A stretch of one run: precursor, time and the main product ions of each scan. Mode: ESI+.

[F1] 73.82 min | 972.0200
955.3038 31
954.3104 100
953.3335 63
937.3372 7
936.3331 12
916.1952 47
915.2262 66
914.2531 9
715.9122 13
689.9312 10

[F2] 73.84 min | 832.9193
816.1580 96
815.1984 100
590.8618 12
576.9161 17
520.7542 19

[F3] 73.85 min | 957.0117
940.2653 35
939.2983 100
938.3147 26
925.3575 5
922.2990 6
921.3247 13
915.2982 5
901.2267 9
899.3315 5
897.3629 7

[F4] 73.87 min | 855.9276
839.1381 17
838.1958 100
837.2075 21
820.1758 6
814.1727 17
800.1968 6
798.1174 66
796.1211 8
772.1827 7
687.9875 6

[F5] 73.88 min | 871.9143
855.1711 10
854.1869 100
853.2104 23
840.1886 14
836.2599 9
830.2223 11
815.2281 10
814.1799 24
813.2363 6
774.1854 7

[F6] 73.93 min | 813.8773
796.0835 100
758.0630 14
730.0099 12
702.0940 12
687.9487 13
646.0226 12
631.8960 14
589.8079 13
575.8531 12
519.7581 12

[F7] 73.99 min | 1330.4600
666.7397 48
665.7361 100
664.7321 49

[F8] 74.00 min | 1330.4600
666.9834 43
666.0026 100
665.0304 60

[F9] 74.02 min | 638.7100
620.9880 16
619.9875 100

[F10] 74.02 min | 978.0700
846.9368 100

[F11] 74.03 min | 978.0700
960.2899 8
847.2111 100

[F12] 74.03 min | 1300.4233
665.7362 100
664.7325 97
647.7288 6
646.7215 7
637.7052 95
636.7012 99
618.6913 9
353.3969 14
352.3935 37
324.3627 13

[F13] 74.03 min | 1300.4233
665.9136 96
664.9406 100
637.9109 92
636.9267 95

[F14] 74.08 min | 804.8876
804.8909 50
786.8791 9
328.3577 6
300.3263 100
296.3315 29
282.3159 13
272.2951 7

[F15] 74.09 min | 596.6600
579.7939 28
578.7625 98
577.8488 100

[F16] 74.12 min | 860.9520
844.1735 99
843.2284 100
842.2650 9
604.8864 5
590.8492 6
579.8784 5
578.9487 4
576.9008 4
548.8936 7
522.8296 4

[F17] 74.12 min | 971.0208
954.2354 100
953.2594 89
952.2852 33
939.2880 6
938.3885 5
936.2393 20
915.1898 30
914.2399 27
911.2423 6
688.0391 5

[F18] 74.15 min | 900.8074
883.2267 25
882.2312 15
869.3024 5
843.1787 15
842.1782 7
664.9728 100

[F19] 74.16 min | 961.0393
946.2064 9
944.1891 88
943.2690 65
942.2946 24
926.1578 100
908.3378 10
904.1842 6
900.2850 16
635.9636 9
606.9203 6

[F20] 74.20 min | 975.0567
958.2546 100
957.2841 72
956.3683 28
940.2643 72
939.2635 10
922.3639 18
920.1034 16
919.3051 11
677.9048 8
675.9386 10

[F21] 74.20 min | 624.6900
606.6508 38
368.3885 22
352.3945 27
340.3849 61
339.3809 100
338.3790 49
302.3344 23
301.3292 58
300.3261 46
296.3315 39

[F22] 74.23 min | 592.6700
592.6750 100
338.3787 1

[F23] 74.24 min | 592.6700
592.9189 100
591.9922 17

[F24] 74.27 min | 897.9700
881.2181 25
880.2527 100
879.2612 24
856.3052 9
841.2445 7
840.1654 29
838.1746 6
814.1108 8
772.0204 8
730.1060 6

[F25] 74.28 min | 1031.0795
1031.0815 100
1013.1284 5
629.1859 3
578.6174 4
300.3254 4
300.2892 7
184.0729 14
168.0340 3
131.0651 3
123.1172 4

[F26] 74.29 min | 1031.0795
1014.2705 29
1013.3037 100
1012.4696 17
996.3071 21
995.2715 17
978.0844 6
973.3252 7
968.2908 30
775.1665 26
715.9364 7

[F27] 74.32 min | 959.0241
943.2695 33
942.3040 18
941.2991 9
925.2124 100
907.2576 12

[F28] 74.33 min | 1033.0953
1016.4623 40
1015.3728 100
1014.7164 29
1000.0400 24
998.5333 19
980.3892 15
977.1924 72
970.4269 16
963.3431 13
776.1039 12

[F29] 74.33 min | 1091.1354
1091.1387 71
1073.1077 4
1034.9473 49
1033.9553 4
978.8853 100
977.8831 14
922.8234 8
629.5217 9
131.0705 10
113.0597 5

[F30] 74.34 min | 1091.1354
1073.4077 9
1035.2284 100
1034.2554 11
979.2106 11

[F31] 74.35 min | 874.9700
874.9683 100
857.9628 2
856.9570 4
619.6948 1
618.6922 3
590.6608 3
563.6318 1
562.6292 3
356.3884 1
267.2682 1

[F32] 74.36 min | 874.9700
858.2833 61
857.2690 100
856.2792 14
618.9611 18
590.8770 20
562.8811 20

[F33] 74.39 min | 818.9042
802.0603 90
801.0593 100
773.0314 8
633.9034 7
590.8272 7
562.8229 10
534.8767 8

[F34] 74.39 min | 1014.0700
997.3170 13
996.3552 100
995.3746 16
986.3969 5
980.4205 7
979.4275 5
978.3276 11
958.2417 63
957.2439 10
940.2987 6

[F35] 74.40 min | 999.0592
982.0619 84
943.9311 68
941.6760 44
796.2667 49
752.8134 48
562.5936 52
334.7668 45
243.1736 100
109.1018 71
95.0860 52

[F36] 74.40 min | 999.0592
984.0594 6
983.2610 15
982.3368 100
981.3522 4
968.3501 4
966.3492 5
964.2903 10
944.2673 9
940.3998 8

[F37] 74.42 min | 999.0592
982.2319 10
981.2902 100
964.3317 6
963.3729 10
955.3365 4
943.2845 11
939.2365 5
925.3784 4

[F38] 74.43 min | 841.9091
825.1134 9
824.1334 100
786.0374 10
758.1816 9
730.1010 12
716.0372 12
673.9773 10
631.9731 10
603.8610 11
589.8011 9

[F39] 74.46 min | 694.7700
677.1207 9
676.0875 100

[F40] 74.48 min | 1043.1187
1026.2212 80
1025.3307 100
996.3544 23
987.2482 20
771.8951 38
769.9042 20
743.8492 89
715.8669 62
687.8134 87
603.7735 31

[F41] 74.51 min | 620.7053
621.0111 1
620.9631 1
620.9177 1
620.8704 1
620.7066 100
620.5439 1
620.4959 1
620.4498 1
620.4027 1
619.6956 22

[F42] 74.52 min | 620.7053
620.9517 100
620.1155 28

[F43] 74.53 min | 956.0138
939.2111 12
938.2578 100
937.2467 40
924.3538 6
920.2682 12
914.2716 5
910.3014 8
900.2610 5
898.2563 12
896.3116 6

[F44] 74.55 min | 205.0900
187.2299 78
164.1541 7
163.1300 49
149.1505 100
139.1805 4
135.1111 35
104.1366 18

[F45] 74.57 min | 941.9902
925.3251 13
924.2535 100
923.2982 34
910.3136 24
909.2302 6
906.2440 21
900.2605 6
892.2366 21
884.2390 62
883.4033 8

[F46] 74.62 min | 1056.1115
1040.3271 32
1039.4037 100
1038.3097 14
1022.3889 8
1021.3949 11
1011.3867 6
1001.2932 48
1000.3129 15
997.1641 7
758.0300 13

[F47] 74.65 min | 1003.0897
987.8636 71
985.0889 100
738.8109 34
733.8338 33
593.8058 32
316.3670 30
203.1425 65
191.1967 30
184.0717 39
97.1013 35

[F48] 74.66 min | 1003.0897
988.2450 23
986.4271 30
985.3958 100
968.4377 28
967.2662 9
961.2286 8
947.2445 7
946.3275 9
945.1141 8
943.1200 11

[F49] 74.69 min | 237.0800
237.0829 11
195.0359 100
116.9680 37

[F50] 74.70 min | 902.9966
886.2123 100
885.4036 97
884.2822 38
845.2174 13
667.0262 38
665.9888 20
603.7889 29
594.8894 24
590.8578 10
547.8259 12

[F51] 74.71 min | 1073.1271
1073.1115 100
1055.1676 7
827.2488 5
616.2134 6
300.3252 10
199.1644 5
197.9425 5
97.1013 7

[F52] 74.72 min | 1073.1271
1056.3414 61
1055.3750 100
1054.5919 36
1038.3843 20
1037.3700 29
1017.2821 14
1010.3984 36
817.1327 21
717.9989 15
717.0118 27

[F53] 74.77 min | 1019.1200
1001.0312 100
639.3187 51
261.0100 54
240.8287 56
180.1121 53
163.1525 52
157.0202 54
144.1386 52
106.9163 61
96.0091 50

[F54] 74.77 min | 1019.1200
1002.3748 6
1001.3848 100
1000.5408 7
984.3828 8
983.4492 8
964.1643 14
963.2186 5

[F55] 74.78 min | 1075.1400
1058.4092 40
1057.3704 100
1056.4637 24
1040.4167 27
1028.1014 50
1022.4451 15
1019.2009 64
1012.4740 11
998.1110 28
818.2677 15

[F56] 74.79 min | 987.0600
970.3241 99
969.3252 100
968.3562 55
952.3459 31
951.3405 13
931.2390 29
930.3068 13
927.3844 9
874.2914 15
873.3339 21

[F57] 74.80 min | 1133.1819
1133.1802 100
1115.1538 6
1076.9879 6
1069.1870 2
1060.3074 3
1020.9347 11
812.3206 2
707.8128 2
629.5172 3
379.3941 3

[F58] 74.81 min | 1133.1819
1116.3735 5
1115.4896 20
1078.1656 5
1077.2983 100
1076.3116 10
1021.3678 12

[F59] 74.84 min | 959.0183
942.3116 100
941.3363 32
940.3273 21
924.2227 92
906.3634 8

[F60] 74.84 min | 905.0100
905.0193 100
887.0161 6
885.9932 12
651.7220 3
647.7269 7
595.6574 10
594.6541 4
591.6647 12
590.6574 5
171.1123 3

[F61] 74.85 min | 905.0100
888.2535 94
887.4011 100
886.3295 48
846.6646 6
605.8944 16
604.9023 7
603.7864 9
595.8998 11
592.8867 6
591.8268 13

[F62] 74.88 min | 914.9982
898.2218 63
897.2690 100
896.2993 27
883.2528 8
880.2148 23
859.1498 15
858.1810 17
857.1740 28
817.0699 28
630.8825 15

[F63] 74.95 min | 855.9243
839.1414 10
838.1494 100
800.1877 9
772.0657 8
730.0328 8
716.0721 9
603.9659 9
587.9647 11
573.9482 10
558.8763 8

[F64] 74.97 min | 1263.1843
1247.5449 67
1246.6908 100
1245.9497 43
1233.7723 15
1232.7158 14
1228.7544 14
1218.6392 13
1204.7988 10
1186.5588 15
342.1618 10

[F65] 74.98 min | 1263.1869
1246.6763 53
1245.6613 100
1244.7101 24
1233.2036 12
1218.2018 9
1206.6943 11
1205.7670 10
1204.5796 9
1203.5889 15
1077.5409 7

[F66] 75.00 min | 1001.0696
984.0972 58
538.5901 95
513.8055 44
356.3813 51
282.8381 51
252.2871 44
203.1431 100
175.1114 49
123.1171 57
95.0850 59

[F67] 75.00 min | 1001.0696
985.2759 41
984.3427 35
983.5361 9
967.3029 100
966.6365 9
949.3445 11
946.2931 7
928.3729 8
539.8253 5
538.8492 5

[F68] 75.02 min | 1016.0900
931.8868 20
663.9828 19
646.7333 23
488.3873 19
449.3657 17
308.8558 17
264.9975 17
259.2074 19
217.1219 100
95.9538 21

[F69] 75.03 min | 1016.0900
999.4210 35
998.3829 100
997.6317 20
986.5028 9
984.4885 9
981.4412 44
980.4493 15
959.3491 9
956.4587 7
510.7947 7

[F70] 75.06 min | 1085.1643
1068.4398 20
1067.4174 100
1066.5977 18
1049.4597 12
1038.3879 33
1029.3389 15
1028.4634 9
1027.3204 7
1025.3378 7
493.5782 7

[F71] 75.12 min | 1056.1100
1039.3806 21
1038.4071 100
1037.6587 29
1024.3951 6
1020.3773 15
1000.3939 36
999.3234 12
998.3831 5
996.4677 7
982.2815 6

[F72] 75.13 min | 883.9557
643.7033 53
642.6868 77
615.6609 48
558.5922 57
213.0549 53
123.1173 99
121.0287 49
109.1011 100
97.1009 67
95.0857 92

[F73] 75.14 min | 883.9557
866.2301 100
697.4415 48
643.8809 53
642.9768 61
558.7694 46

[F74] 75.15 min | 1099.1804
1082.3761 20
1081.4495 100
1080.4774 18
1065.4386 6
1064.3784 5
1063.3427 8
1043.3694 28
1042.3433 32
1041.3984 8
1039.4812 8

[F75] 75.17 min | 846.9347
830.2256 28
829.2312 100
590.8929 27
534.8354 10

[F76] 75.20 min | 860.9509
860.9525 100
842.9452 4
356.3885 42
338.3773 7
328.3584 5
300.3259 54
298.3101 3
296.3304 3
282.3152 9
184.0737 3

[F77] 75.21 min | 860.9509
845.0815 4
844.1781 100
843.2251 50
842.3610 22
815.1536 4

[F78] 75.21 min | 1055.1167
1037.1035 100
998.9764 88
927.8496 48
899.7672 56
693.5571 46
350.0471 45
184.0721 55
140.1433 79
123.1161 79
115.1392 44

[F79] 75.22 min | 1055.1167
1038.4064 18
1037.4418 100
1036.4253 12
1020.3966 8
1019.5525 5
1009.4598 4
999.4281 25
998.4425 5
995.6698 6
981.4143 5

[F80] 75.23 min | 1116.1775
1100.4825 20
1099.4728 100
1087.5239 9
1061.3711 78
1060.7295 10
1059.5225 13
865.2721 12
864.5585 9
860.3204 9
809.1050 9

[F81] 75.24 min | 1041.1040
1025.4125 8
1024.4143 100
1023.5128 15
1010.4017 4
1006.4510 9
986.3368 7
985.4036 4

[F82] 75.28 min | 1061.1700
963.6163 22
841.3483 26
703.3951 24
400.3879 23
320.0732 21
315.9389 22
215.2416 21
184.0733 100
125.1242 21
106.9132 23

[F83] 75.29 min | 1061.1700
1043.4161 100
1042.4703 6
1026.4930 6
1025.5457 8
1005.2775 8
1004.3992 4

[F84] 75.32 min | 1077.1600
1060.3695 16
1059.4072 100
1058.4507 24
1042.4753 8
1030.1117 21
1021.2903 41
1020.3746 10
1000.1942 9
615.7530 8
614.7614 13

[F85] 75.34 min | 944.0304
928.2798 100
927.3645 82
926.3718 21
913.3961 7
910.3097 6
909.2588 5
887.2994 7
885.1572 6
620.8707 4
619.9993 4

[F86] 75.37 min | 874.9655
859.2799 51
858.2557 100
857.2557 65
562.9523 14

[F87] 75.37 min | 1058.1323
1041.1704 11
1002.0780 6
771.3373 6
735.0465 6
715.4160 6
435.1446 6
217.1212 20
198.0412 7
184.0731 100
104.0385 6

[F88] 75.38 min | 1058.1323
1043.3618 11
1042.3402 60
1041.4185 100
1040.6097 22
1024.3945 34
1023.4059 12
1006.4858 15
1004.3048 20
999.2816 11
606.9290 24

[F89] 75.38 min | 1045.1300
1027.1421 100
857.4320 38
770.6437 38
634.6980 52
414.8206 43
383.7766 45
251.9850 42
203.1417 94
109.1013 47
101.0681 39

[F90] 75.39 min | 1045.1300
1028.3683 46
1027.3611 100
1026.5081 16
1010.3187 73
1009.1868 9
992.4690 14
987.5579 9
985.3854 10
891.2697 8
720.0912 11

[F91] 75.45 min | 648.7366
649.0037 1
648.9570 1
648.7372 100
648.5567 1
648.5035 1
648.4567 1
648.4083 1
647.7272 38

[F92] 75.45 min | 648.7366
649.0297 100
648.3147 66

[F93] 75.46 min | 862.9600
862.9615 100
843.9464 8
357.3926 20
356.3895 22
352.3944 5
301.3299 27
300.3265 44
297.3351 7
296.3316 10
282.3160 5

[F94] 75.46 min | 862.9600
845.3506 16
844.3326 100

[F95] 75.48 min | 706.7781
690.0270 28
689.0217 48
688.2087 7
619.0100 9
576.9149 6
552.8363 5
342.6587 5
301.1685 100
184.2066 5

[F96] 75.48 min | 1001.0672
983.0728 100
965.2737 41
921.5952 36
622.6862 52
430.2899 36
243.1732 37
123.1171 45
120.0936 36
106.9160 45
95.0856 56

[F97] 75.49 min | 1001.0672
984.2988 71
983.3766 100
982.4148 20
971.4021 9
966.3302 65
965.4042 14
948.3545 6
943.2600 9
927.4656 12
623.0468 11

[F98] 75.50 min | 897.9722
881.0570 10
880.2001 100
879.3108 10
842.2347 9
828.2649 8
814.1390 10
772.1229 9
687.9496 10
600.9337 10
561.8078 9

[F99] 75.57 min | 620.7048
602.8387 100

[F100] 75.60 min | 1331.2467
1315.5870 100
1314.6914 41
1313.7518 19
1274.7161 13
1272.7394 25
1233.7444 10
1219.5316 12
682.9169 9
666.9669 11
666.1599 23

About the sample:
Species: Homo sapiens
MS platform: LTQ Orbitrap Velos
Preparation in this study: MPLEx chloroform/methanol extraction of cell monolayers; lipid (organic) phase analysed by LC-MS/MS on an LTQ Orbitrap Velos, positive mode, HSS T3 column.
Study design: Lipidomics of primary human airway epithelial cells infected with icMERS-CoV or mock-infected, sampled over a 0-48 h time course. The study asks how the host lipid profile changes during coronavirus infection.
Treatment: icMERS-CoV infection
Material: primary human airway epithelial cells
Method: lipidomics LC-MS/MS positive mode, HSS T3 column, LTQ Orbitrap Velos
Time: 12 h
Study: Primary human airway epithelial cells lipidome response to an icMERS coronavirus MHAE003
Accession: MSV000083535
